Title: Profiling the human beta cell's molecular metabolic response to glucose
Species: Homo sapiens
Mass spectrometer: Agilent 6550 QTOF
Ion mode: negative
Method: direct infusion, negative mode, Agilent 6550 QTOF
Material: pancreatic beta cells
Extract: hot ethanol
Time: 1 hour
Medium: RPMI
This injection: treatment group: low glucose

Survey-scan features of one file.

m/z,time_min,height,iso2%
146.046,0.57,7.0e4,-
275.047,0.57,6.7e4,-
772.568,0.57,6.7e4,-
862.552,0.57,6.6e4,-
235.075,0.57,6.5e4,-
802.574,0.57,6.2e4,-
757.251,0.57,6.1e4,-
771.518,0.57,6.0e4,-
846.577,0.57,5.8e4,-
639.107,0.57,5.8e4,-
417.154,0.57,5.8e4,-
343.049,0.57,5.8e4,-
328.058,0.57,5.7e4,-
770.558,0.57,5.5e4,-
740.523,0.57,5.2e4,-
180.935,0.57,5.2e4,-
427.025,0.57,5.0e4,-
681.095,0.57,4.8e4,-
168.028,0.57,4.7e4,-
764.520,0.57,4.6e4,-
883.534,0.57,4.6e4,-
996.667,0.57,4.6e4,-
721.565,0.57,4.5e4,-
828.589,0.57,4.3e4,-
132.030,0.57,4.2e4,-
838.553,0.57,4.2e4,-
840.568,0.57,4.2e4,-
707.111,0.57,4.1e4,-
774.540,0.57,4.0e4,-
207.081,0.57,4.0e4,-
716.522,0.57,3.9e4,-
682.589,0.57,3.9e4,-
540.052,0.57,3.7e4,-
133.014,0.57,3.6e4,-
815.210,0.57,3.6e4,-
536.503,0.57,3.5e4,-
864.566,0.57,3.5e4,-
222.922,0.57,3.5e4,-
235.451,0.57,3.4e4,-
994.651,0.57,3.4e4,-
860.535,0.57,3.4e4,-
214.048,0.57,3.3e4,-
154.012,0.57,3.3e4,-
857.518,0.57,3.2e4,-
746.511,0.57,3.2e4,-
193.065,0.57,3.1e4,-
859.532,0.57,3.1e4,-
700.527,0.57,3.1e4,-
866.584,0.57,3.1e4,-
172.036,0.57,3.0e4,-
652.435,0.57,2.9e4,-
786.526,0.57,2.9e4,-
747.515,0.57,2.8e4,-
599.115,0.57,2.8e4,-
836.536,0.57,2.8e4,-
102.056,0.57,2.7e4,-
687.543,0.57,2.6e4,-
904.539,0.57,2.6e4,-
153.868,0.57,2.5e4,-
812.540,0.57,2.5e4,-
790.534,0.57,2.4e4,-
726.542,0.57,2.4e4,-
834.522,0.57,2.3e4,-
714.506,0.57,2.3e4,-
666.450,0.57,2.3e4,-
641.104,0.57,2.1e4,-
810.526,0.57,2.1e4,-
698.511,0.57,2.1e4,-
835.529,0.57,2.1e4,-
155.866,0.57,2.0e4,-
219.081,0.57,2.0e4,-
680.466,0.57,2.0e4,-
469.013,0.57,1.8e4,-
255.171,0.57,1.5e4,-
161.045,0.57,1.5e4,-
237.182,0.58,7.1e5,-
283.264,0.58,6.5e5,-
174.041,0.58,2.6e5,-
337.038,0.58,2.1e5,33
396.226,0.58,1.9e5,-
379.027,0.58,1.6e5,-
513.145,0.58,1.5e5,17
421.015,0.58,1.4e5,27
555.130,0.58,1.2e5,40
463.003,0.58,1.1e5,-
504.991,0.58,8.5e4,-
489.019,0.58,7.6e4,-
546.979,0.58,6.4e4,-
191.020,0.58,6.0e4,-
531.007,0.58,5.8e4,-
197.808,0.58,5.8e4,-
401.009,0.58,5.1e4,-
195.811,0.58,4.8e4,-
800.564,0.58,4.7e4,-
381.024,0.58,4.3e4,-
723.083,0.58,4.3e4,-
588.968,0.58,4.1e4,-
359.020,0.58,3.5e4,-
134.865,0.58,3.1e4,-
132.868,0.58,3.1e4,-
465.000,0.58,3.0e4,-
88.040,0.58,3.0e4,-
162.839,0.58,2.9e4,-
739.055,0.58,2.9e4,-
655.078,0.58,2.8e4,-
572.995,0.58,2.7e4,-
130.051,0.58,2.7e4,-
842.547,0.58,2.7e4,-
697.066,0.58,2.5e4,-
765.071,0.58,2.3e4,-
672.944,0.58,2.1e4,-
902.523,0.58,1.9e4,-
614.983,0.58,1.8e4,-
657.075,0.58,1.8e4,-
403.005,0.58,1.8e4,-
95.952,0.58,1.7e4,-
548.976,0.58,1.6e4,-
847.644,0.58,1.5e4,-
480.308,0.58,1.5e4,-
209.154,0.58,1.4e4,-
612.345,0.59,1.3e6,15
785.473,0.59,2.1e5,41
794.546,0.59,1.4e5,-
136.892,0.59,1.1e5,-
270.928,0.59,1.0e5,-
792.533,0.59,1.0e5,-
818.545,0.59,7.4e4,-
438.214,0.59,5.3e4,-
816.531,0.59,5.1e4,-
844.561,0.59,5.0e4,-
630.957,0.59,3.6e4,-
442.997,0.59,2.8e4,-
506.988,0.59,2.5e4,-
688.916,0.59,2.2e4,-
145.062,0.59,2.1e4,-
325.252,0.59,2.0e4,-
168.989,0.59,1.8e4,-
757.022,0.59,1.7e4,-
781.043,0.59,1.7e4,-
311.974,0.59,1.6e4,-
648.924,0.59,1.6e4,-
699.063,0.59,1.6e4,-
208.065,0.59,1.4e4,-
412.220,0.60,1.0e6,4
411.225,0.60,8.3e5,-
390.239,0.60,2.0e5,-
435.957,0.60,1.6e5,-
328.888,0.60,1.3e5,-
249.080,0.60,1.1e5,-
436.985,0.60,9.7e4,-
520.962,0.60,7.0e4,-
452.956,0.60,7.0e4,-
286.900,0.60,6.8e4,-
478.974,0.60,6.5e4,-
421.143,0.60,6.3e4,35
454.953,0.60,6.2e4,-
396.994,0.60,6.2e4,-
737.535,0.60,5.9e4,-
412.864,0.60,5.5e4,-
386.848,0.60,5.2e4,-
571.164,0.60,5.2e4,-
562.951,0.60,5.2e4,-
218.103,0.60,5.0e4,-
265.147,0.60,4.9e4,-
438.880,0.60,4.3e4,-
396.892,0.60,4.2e4,-
360.830,0.60,3.9e4,-
554.900,0.60,3.8e4,-
612.759,0.60,3.7e4,-
346.856,0.60,3.6e4,-
496.941,0.60,3.5e4,-
673.045,0.60,3.4e4,-
432.202,0.60,3.2e4,-
318.842,0.60,3.2e4,-
578.922,0.60,3.2e4,-
89.024,0.60,3.1e4,-
502.766,0.60,3.0e4,-
571.103,0.60,3.0e4,-
317.033,0.60,2.9e4,-
280.952,0.60,2.7e4,-
564.948,0.60,2.6e4,-
330.884,0.60,2.5e4,-
739.535,0.60,2.4e4,-
416.980,0.60,2.3e4,-
662.898,0.60,2.2e4,-
357.003,0.60,2.2e4,-
731.003,0.60,2.1e4,-
484.985,0.60,2.1e4,-
456.949,0.60,2.1e4,-
388.844,0.60,2.1e4,-
265.108,0.60,1.9e4,-
772.992,0.60,1.9e4,-
664.895,0.60,1.9e4,-
199.038,0.60,1.8e4,-
325.184,0.60,1.8e4,-
680.865,0.60,1.7e4,-
420.786,0.60,1.7e4,-
458.969,0.60,1.6e4,-
418.208,0.60,1.6e4,-
437.954,0.60,1.6e4,-
